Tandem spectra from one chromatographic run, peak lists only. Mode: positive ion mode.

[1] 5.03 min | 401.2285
147.1150	76
148.1107	103
166.0838	488
180.1006	1000
181.1070	101
217.1174	97
257.1246	67
303.1725	158
304.1741	94
329.1820	122
367.3431	73
374.2037	186
387.2143	372
399.3243	68

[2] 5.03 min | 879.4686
155.0715	269
173.0850	75
199.0986	96
303.1692	76
345.1766	71
359.1141	76
468.0628	67
471.2211	73
471.3116	68
589.2965	88
631.3104	277
632.3181	107
755.3831	71
879.4612	1000

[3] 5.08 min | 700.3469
111.0821	35
129.0706	63
153.0467	30
158.9766	73
160.9730	85
275.0363	1000
276.0391	135
277.0343	494
277.1169	33
278.0381	124
279.0344	42
287.1408	36
292.0587	43
339.2030	32

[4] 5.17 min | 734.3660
157.0814	84
171.1366	70
173.0795	117
275.0322	159
277.0341	134
305.0998	79
307.1184	260
308.1187	95
309.1333	84
430.1828	152
432.2022	1000
433.2098	260
434.2075	119
547.2181	77

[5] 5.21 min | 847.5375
155.0685	48
175.1465	56
191.0925	46
195.1395	45
215.1753	58
303.1502	39
311.2720	38
321.2526	42
339.2607	59
340.2705	108
357.2762	1000
358.2806	375
359.2780	43
375.2846	112

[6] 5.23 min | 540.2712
145.1023	36
162.1107	1000
163.1149	124
253.1956	38
337.1548	39
379.1569	72
481.1985	125
482.1979	30
504.3078	43

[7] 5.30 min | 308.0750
123.0408	177
124.0526	63
124.9969	63
129.0681	223
130.0686	100
155.0728	71
158.9736	1000
159.9782	82
160.9716	559
161.9764	133
196.1602	93
196.9954	88
240.0664	94
306.1938	64

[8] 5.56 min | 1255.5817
155.0687	1000
156.0754	168
173.0786	252
191.0920	220
199.0977	367
205.1074	324
213.1158	141
217.1030	236
249.1304	351
331.1372	191
367.1548	147
381.1760	258
395.1940	171
425.1960	148

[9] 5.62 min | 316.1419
99.0424	65
105.0701	83
111.0800	64
131.0485	76
160.1252	73
173.1156	67
180.1015	1000
182.0669	100
204.0288	119
205.0294	83
242.0591	86
251.2116	64
258.0650	149
259.0685	70

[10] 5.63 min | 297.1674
106.0641	128
110.0614	207
124.0734	248
125.0837	238
126.0898	330
131.0739	103
136.0750	138
154.0744	132
164.0693	245
166.0853	1000
179.0912	150
180.1001	906
181.1042	214
271.1398	153

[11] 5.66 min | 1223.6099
141.0554	155
143.0664	168
155.0693	1000
156.0755	149
173.0808	338
185.0789	185
199.0936	158
205.1050	270
213.1058	217
231.1246	200
235.1139	166
381.1663	240
425.1963	180
1223.6162	164

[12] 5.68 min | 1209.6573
99.0432	59
141.0530	46
155.0684	236
173.0783	54
199.0923	53
205.1097	85
213.1063	43
235.1099	50
249.1336	54
313.1512	63
615.3141	1000
616.3138	431
617.3271	545
618.3294	170

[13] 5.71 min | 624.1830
138.0917	90
180.1062	63
301.1629	118
302.0098	298
304.0127	94
453.0625	68
465.0775	76
466.0780	357
467.0893	1000
468.0878	705
469.0895	641
470.0851	194
471.0848	155
487.0921	80

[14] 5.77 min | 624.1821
138.0901	157
182.0796	117
301.1521	174
302.0091	260
303.1711	113
304.0092	183
465.0753	127
466.0768	287
467.0874	1000
468.0867	512
469.0840	745
470.0890	181
471.0829	122
485.1009	130

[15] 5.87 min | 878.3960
308.1221	1000
309.1252	164
310.1376	336
311.1417	37
326.1328	112

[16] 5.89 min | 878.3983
308.1226	1000
309.1261	142
310.1380	226
326.1327	110

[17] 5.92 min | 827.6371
309.2563	101
339.2684	136
357.2751	1000
358.2809	281
373.2691	265
375.2866	98
381.3128	273
383.3269	129
391.2851	104
399.3184	477
401.3339	94
417.3310	583
418.3328	214
435.3423	126

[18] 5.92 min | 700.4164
163.0736	38
286.1386	86
308.1230	1000
309.1260	332
310.1380	207
413.2653	646
414.2654	175
415.2809	72
416.2776	34

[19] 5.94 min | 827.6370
309.2523	240
310.2576	109
311.1443	90
337.2516	238
355.2603	754
356.2679	234
357.2780	153
358.2772	90
373.2702	1000
374.2774	398
391.2835	804
392.2862	289
399.3235	144
417.3365	152

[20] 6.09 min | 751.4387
95.0830	37
239.0985	37
279.2256	116
325.1267	33
337.2258	96
411.1852	30
437.1899	1000
438.1935	280
439.1904	57

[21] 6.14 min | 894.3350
116.0722	61
167.0346	57
180.0996	492
183.1651	63
303.1671	1000
304.1681	353
369.1430	60
424.1906	66
437.1880	82
469.0905	78
487.2116	66
548.1908	58
592.1664	121
594.1637	70

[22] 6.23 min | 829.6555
243.2097	65
299.2576	92
357.2762	809
358.2746	149
365.3146	102
383.3260	437
384.3338	89
401.3395	1000
402.3427	411
403.3399	50
419.3528	164
420.3551	58
437.3603	46
440.2788	73

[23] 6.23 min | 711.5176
189.1611	34
195.1374	46
221.1514	57
243.2064	51
319.2209	45
321.2531	40
339.2631	112
357.2735	1000
358.2774	279
359.2806	38

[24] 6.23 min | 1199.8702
415.2773	1000
416.2808	262
417.2848	48
433.2874	162
434.2896	41
807.5700	896
808.5737	461
809.5767	131

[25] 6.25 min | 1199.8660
415.2789	935
416.2827	240
417.2846	34
433.2888	140
434.2947	40
807.5702	1000
808.5732	521
809.5770	134

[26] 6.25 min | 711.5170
149.1289	49
195.1403	62
207.1430	48
215.1724	67
221.1545	106
247.1688	46
318.2979	68
319.2317	74
323.1418	58
339.2660	105
340.2703	61
357.2745	1000
358.2765	192
359.2706	44

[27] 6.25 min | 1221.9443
357.2756	1000
358.2769	236
375.2870	604
376.2903	177
419.3498	74
437.3627	163
438.3614	77
767.5737	87
785.5884	658
786.5878	252
787.5958	75
824.5382	95
825.5513	120
829.6478	135

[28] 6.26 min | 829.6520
299.2547	707
300.2610	109
357.2750	668
358.2802	207
365.3197	110
383.3269	393
384.3318	147
401.3356	241
402.3366	104
422.2646	292
438.3525	111
439.3622	74
440.2749	1000
441.2749	148

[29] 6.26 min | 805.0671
357.2762	196
358.2784	51
375.2863	74
410.3243	143
411.3277	41
415.2789	1000
416.2828	147
433.2893	153
608.4164	42
608.9191	34

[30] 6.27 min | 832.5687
216.0580	69
299.2552	638
300.2570	61
357.2794	288
358.2760	121
379.2176	65
383.3319	119
384.3365	88
401.3335	69
422.2599	204
423.2677	88
438.3538	213
440.2728	1000
441.2787	228

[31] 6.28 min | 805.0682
357.2766	198
358.2782	53
375.2877	67
410.3239	171
411.3278	55
415.2786	1000
416.2821	193
433.2899	160
608.4175	31
785.5934	31

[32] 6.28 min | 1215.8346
357.2729	34
431.2545	534
432.2547	100
433.2501	40
823.5364	1000
824.5412	585
825.5443	107
826.5456	33

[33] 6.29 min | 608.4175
195.1315	56
215.1772	59
243.2018	36
249.1862	39
339.2649	105
357.2744	1000
358.2814	276
359.2864	36
375.2809	55
412.2788	38
412.7726	45
431.2301	48
449.2510	66
599.4219	59

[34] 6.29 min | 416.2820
95.0833	489
109.1023	312
119.0836	305
133.0985	436
135.1137	512
147.1163	642
149.1282	316
161.1313	448
163.1448	369
175.1489	293
221.1519	330
247.1647	325
357.2743	1000
416.2801	571

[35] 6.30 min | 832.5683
299.2530	895
300.2645	163
357.2766	471
358.2816	232
365.3175	551
366.3160	222
383.3256	672
384.3328	201
385.3239	117
401.3332	169
422.2590	182
438.3486	183
440.2697	1000
441.2811	156

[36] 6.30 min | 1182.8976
357.2756	1000
358.2791	532
359.2815	108
375.2862	423
376.2897	234
377.2933	52
393.2968	52
767.5789	58
768.5831	84
769.5875	44
785.5900	490
786.5931	758
787.5966	376
788.5987	99

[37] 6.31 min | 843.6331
357.2737	252
358.2796	109
365.3178	85
383.3301	158
397.3064	1000
398.3109	347
399.3126	54
401.3391	49
415.3176	942
416.3213	362
417.3182	50
448.2487	208
449.2495	93
454.3869	61

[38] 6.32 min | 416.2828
105.0701	613
107.0878	713
119.0860	766
135.1161	864
145.1026	851
147.1163	659
159.1160	654
173.1307	905
185.1281	665
187.1466	832
213.1642	669
227.1768	1000
357.2729	965
397.3046	690

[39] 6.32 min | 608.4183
175.1440	77
181.1160	65
229.1998	93
243.2142	77
309.1331	76
327.1685	63
339.2555	101
357.2767	1000
358.2832	269
403.2715	63
414.2795	65
449.2491	121
467.2791	70
608.4208	76

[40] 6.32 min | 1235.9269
357.2776	140
358.2753	63
397.3046	173
398.3096	130
415.3174	1000
416.3225	208
433.3342	66
448.2485	289
449.2498	119
454.3884	244
785.5864	64
840.5211	66
843.6359	384
844.6366	214

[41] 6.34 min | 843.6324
357.2757	149
358.2777	65
379.3016	32
383.3292	76
397.3073	1000
398.3114	253
399.3081	41
415.3163	984
416.3214	345
417.3279	54
448.2480	39

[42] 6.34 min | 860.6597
397.3083	429
398.3131	57
399.3136	42
413.2609	81
413.3001	61
415.3167	893
416.3202	278
417.3261	78
433.3265	48
468.3641	1000
469.3708	363
471.2204	48
473.3239	267
474.3267	42

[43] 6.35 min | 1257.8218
471.2305	221
472.2153	102
473.2340	1000
473.3279	546
474.2512	230
474.3130	94
475.2335	387
476.2314	138
807.5700	135
865.5226	390
865.6129	153
866.4912	102
866.6223	105
867.5170	110

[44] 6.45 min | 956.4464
334.1382	1000
335.1414	199
338.1704	101

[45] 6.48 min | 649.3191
97.0642	39
334.1316	127
335.1436	36
335.2166	56
336.2223	53
337.0986	114
337.1619	54
337.2231	35
338.1026	37
338.1692	1000
339.1717	120
339.2484	229
340.2484	120

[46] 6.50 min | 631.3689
135.0406	146
137.0533	53
168.1364	57
187.0706	52
194.1521	157
227.0623	117
231.0964	97
235.2324	56
251.1149	77
253.2519	86
281.2347	52
316.1852	1000
317.1910	191
338.1701	56

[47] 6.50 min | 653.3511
123.0392	57
263.1484	33
267.1492	34
335.1704	32
335.2225	40
336.2219	32
337.0976	90
337.1600	114
338.1061	48
338.1689	1000
339.1745	386
339.2487	705
340.1738	44
340.2518	186

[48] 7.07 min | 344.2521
79.0556	50
81.0731	51
105.0337	1000
106.0336	158
107.0869	57
121.1046	57
123.0776	63
135.0462	95
163.0746	509
173.0593	50
233.0672	56
251.1347	48
299.0092	47
317.1364	59

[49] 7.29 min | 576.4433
135.1169	89
149.1350	69
209.1577	83
249.1797	126
277.2157	90
304.2372	75
323.2688	69
324.2733	70
341.2814	159
359.2903	644
360.2961	242
381.2792	111
399.2851	1000
400.2928	252

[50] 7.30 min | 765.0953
191.1819	31
223.1698	38
245.2246	31
249.1846	36
323.2746	33
341.2841	129
342.2874	63
359.2921	886
360.2964	281
381.2730	212
382.2751	81
399.2850	1000
400.2878	218
401.2884	36

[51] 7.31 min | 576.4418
135.1163	98
151.1477	58
163.1459	73
169.1214	123
195.1362	91
301.1397	191
323.2750	109
341.2817	60
359.2923	781
360.2992	137
381.2762	140
382.2777	69
399.2841	1000
400.2902	267

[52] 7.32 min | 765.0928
195.1359	40
245.2259	35
263.1969	37
341.2803	117
359.2917	814
360.2965	191
361.2996	46
381.2731	229
382.2741	49
399.2840	1000
400.2876	303
401.2923	51

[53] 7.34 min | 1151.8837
399.2831	1000
400.2898	269
587.4308	52
775.5812	272
776.5856	119
777.5878	32

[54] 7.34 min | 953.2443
223.1698	73
341.2821	100
359.2920	1000
360.2979	235
381.2696	139
399.2837	783
400.2859	227
517.2889	65
576.4460	100
576.9462	118
577.4340	53
753.6050	55
758.5812	56
775.5931	72

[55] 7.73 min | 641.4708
209.0765	41
321.2350	39
341.1555	104
343.1656	37
343.2191	1000
344.2207	260

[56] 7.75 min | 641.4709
123.0402	64
209.0842	42
211.0929	44
279.2336	32
321.2387	77
341.1552	135
343.2220	1000
344.2264	198
639.3340	42

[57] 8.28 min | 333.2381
109.0647	36
110.0614	38
120.0500	42
123.0867	38
143.0804	44
148.0797	35
150.0884	57
152.1066	38
169.0843	38
180.0790	39
194.0789	70
195.0841	108
224.1249	1000

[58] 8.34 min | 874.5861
137.0592	72
197.0818	104
233.1479	78
241.0323	58
311.1419	60
339.2846	80
357.2752	92
411.3591	56
440.2717	67
464.2857	1000
465.2827	228
466.2943	61
479.2806	56
820.5605	75

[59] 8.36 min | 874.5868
135.0765	61
237.1080	63
265.1455	65
339.2802	61
354.2666	67
357.2728	132
360.2892	61
444.0922	61
464.2838	1000
465.2911	350
466.2786	66
501.2751	73
838.5837	79
874.5790	89

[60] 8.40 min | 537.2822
121.0628	90
137.1049	89
155.0108	96
207.1033	99
221.1085	84
223.0880	94
233.1064	87
309.1645	83
340.1518	90
509.2832	345
510.2944	257
535.3190	93
535.3625	99
537.2839	1000

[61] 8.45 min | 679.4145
123.0417	159
163.0801	60
181.0836	79
184.0700	502
185.0705	107
186.0775	72
195.0971	72
296.1591	63
324.1551	70
337.1665	94
365.2630	70
405.2328	68
538.5250	79
679.4182	1000

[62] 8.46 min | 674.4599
153.0574	57
163.1518	62
184.0713	1000
185.0730	86
207.0557	49
251.1294	52
267.1232	268
281.1354	66
296.1658	54
323.1833	261
324.1921	106
415.1691	102
433.1853	78
434.1970	92

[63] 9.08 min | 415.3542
103.0532	55
119.0846	115
123.0773	122
151.0747	1000
152.0734	174
165.0872	83
176.0786	69
177.0873	114
178.0889	51
181.0846	69
191.1049	433
192.1039	46
205.1171	97
273.2155	73

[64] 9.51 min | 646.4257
137.0559	213
193.0798	227
197.0835	148
223.0906	128
234.1495	193
255.1190	113
280.1588	176
325.1584	112
329.1567	128
341.1558	159
474.2804	197
534.3098	222
586.4114	201
646.4294	1000

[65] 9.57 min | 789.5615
123.0414	88
137.0546	73
153.0504	68
181.0877	88
184.0746	77
194.0876	111
195.0947	68
255.1210	78
269.1328	61
305.1695	69
337.1680	68
409.2430	65
415.1939	65
789.5562	1000

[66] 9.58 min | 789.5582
123.0396	95
137.0637	49
183.0574	45
184.0758	46
195.0949	50
251.1220	43
254.1045	53
255.1146	41
337.1620	40
358.2731	77
381.1848	46
397.1875	52
558.3817	43
789.5580	1000

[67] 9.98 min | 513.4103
121.0590	106
123.0381	101
123.0780	96
137.0574	138
164.0771	103
179.0648	94
181.0805	166
193.0778	145
195.0645	93
195.0934	118
255.1186	128
309.1635	110
311.1420	93
513.4065	1000

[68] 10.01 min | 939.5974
141.0844	36
195.1020	48
453.2649	30
471.2285	47
473.2362	32
480.2835	39
508.3299	28
528.3044	77
638.2947	28
694.3553	54
695.3588	73
731.4161	28
751.4312	49
939.5964	1000

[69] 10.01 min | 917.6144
415.1750	816
416.1779	168
471.2368	1000
472.2445	209
527.2986	861
528.3058	338
563.2233	180
581.2366	511
582.2410	195
619.2919	185
637.3009	405
675.3566	290
693.3622	246
731.4177	159

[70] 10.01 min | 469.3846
95.0882	69
107.0522	54
135.0400	45
157.0900	43
163.1545	45
177.0889	52
181.0774	117
193.0837	54
207.0967	51
223.0930	78
239.1161	69
255.1223	47
349.1607	44
469.3857	1000

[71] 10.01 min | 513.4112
95.0472	46
141.1329	55
175.1497	60
181.0794	75
183.0609	57
193.0791	114
197.0795	67
223.0914	69
225.0921	45
243.0665	54
281.0630	49
281.1714	45
511.2617	45
513.4105	1000

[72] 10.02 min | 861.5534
415.1692	1000
416.1744	200
471.2328	852
472.2340	278
527.2944	735
528.2971	163
563.2231	218
581.2346	319
582.2397	164
619.2792	159
637.3025	213
638.2942	99
675.3428	140
731.4022	93

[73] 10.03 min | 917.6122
415.1743	989
416.1789	244
471.2369	939
472.2404	259
527.3001	1000
528.3033	300
563.2267	279
581.2376	708
582.2442	237
619.2879	239
637.2999	511
638.2994	153
675.3557	212
693.3625	236

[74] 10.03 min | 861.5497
415.1746	1000
416.1777	260
471.2369	694
472.2431	184
527.2987	628
528.3048	333
563.2314	306
581.2357	222
582.2504	78
619.3022	170
637.3085	143
675.3475	143
693.3608	76
731.4135	152

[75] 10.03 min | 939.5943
184.0802	32
409.2133	35
415.1687	52
471.2292	54
527.3011	83
528.2916	72
529.3041	56
536.2742	41
582.2321	43
583.2383	35
638.3103	33
694.3731	46
733.3966	39
939.5950	1000

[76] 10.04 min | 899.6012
165.1624	54
193.1277	48
205.1183	58
219.1739	452
267.1245	65
289.2117	58
329.1603	63
483.2512	57
487.2794	57
503.3058	67
559.4380	59
633.4141	51
681.4397	120
899.6077	1000

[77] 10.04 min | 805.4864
163.1144	140
209.0852	132
267.1153	190
329.1497	102
330.1685	92
415.1721	742
416.1758	290
471.2389	1000
472.2326	213
527.2992	895
528.2931	179
563.2299	336
581.2384	265
619.2904	154

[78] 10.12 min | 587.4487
109.1008	104
177.0870	1000
178.0891	118
181.0857	154
183.0607	82
193.1197	249
197.0790	134
213.0684	80
283.1171	87
309.2010	137
335.2181	135
337.2393	79
441.3073	104
585.4743	135

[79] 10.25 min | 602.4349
99.0785	70
183.0617	91
193.0836	65
209.0798	129
236.1338	60
295.1188	60
329.1551	70
341.1529	66
378.1926	78
488.2967	106
490.3153	413
491.3124	107
600.4209	206
602.4387	1000

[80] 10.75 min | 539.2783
113.0613	91
123.0428	124
193.0869	116
223.0839	74
231.0680	71
237.1141	124
249.1111	156
281.2939	187
282.2766	1000
283.2798	368
293.1318	202
295.1510	89
299.3117	85
327.1392	97

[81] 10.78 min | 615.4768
123.0390	96
139.0689	72
177.0874	1000
178.0879	86
179.1027	80
193.1151	299
194.1172	86
195.0639	74
239.0955	69
309.1997	125
313.1561	69
329.1507	87
337.2302	95
469.3531	106

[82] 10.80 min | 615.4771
123.0414	104
177.0874	1000
178.0930	104
179.0647	100
183.0639	110
193.0822	97
193.1206	438
197.0804	123
221.1169	97
251.0920	94
267.1190	109
309.2029	226
337.2295	315
338.2268	101

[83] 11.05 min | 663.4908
137.0617	62
236.1017	80
295.1422	71
313.1585	73
343.1653	73
347.1654	82
351.2158	72
385.1793	89
401.2147	67
445.3589	69
455.2324	81
459.3071	71
576.4435	143
663.4869	1000

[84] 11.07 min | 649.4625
115.0738	118
123.0421	181
175.1051	115
181.0816	107
190.1193	90
197.0742	92
213.0746	428
237.1047	130
276.1615	120
281.0971	111
535.3200	165
537.3289	154
647.4515	367
649.4579	1000

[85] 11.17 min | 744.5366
138.0608	83
181.0817	88
197.0711	82
210.0783	183
235.1273	96
255.1185	142
280.1520	91
297.1611	103
325.1580	175
327.1430	93
385.1767	102
395.1711	82
742.5130	184
744.5346	1000

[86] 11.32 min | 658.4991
137.0603	143
181.0811	184
193.0833	191
197.0711	131
209.0766	239
223.0899	137
280.2596	129
313.1564	123
329.1604	149
341.1522	129
369.1896	131
546.3707	219
656.4899	573
658.4982	1000

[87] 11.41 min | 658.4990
123.0414	68
137.0573	135
179.0705	72
181.0868	75
195.0950	71
236.1302	66
255.1210	67
267.1169	96
281.1320	70
283.1523	68
308.2517	124
434.2544	109
546.3712	182
658.5013	1000

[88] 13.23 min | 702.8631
90.9745	45
158.9604	168
184.0714	48
185.0786	35
225.0795	37
226.9479	1000
231.1024	38
269.1363	35
294.9390	53
313.1581	35
362.9209	150
430.9103	98
431.9084	31

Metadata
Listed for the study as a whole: Homo sapiens, Bacteria
Instrument: Orbitrap Fusion
Preparation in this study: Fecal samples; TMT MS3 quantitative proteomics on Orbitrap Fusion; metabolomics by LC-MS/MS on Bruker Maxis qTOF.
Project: UC Severity Multiomics MSV000082094
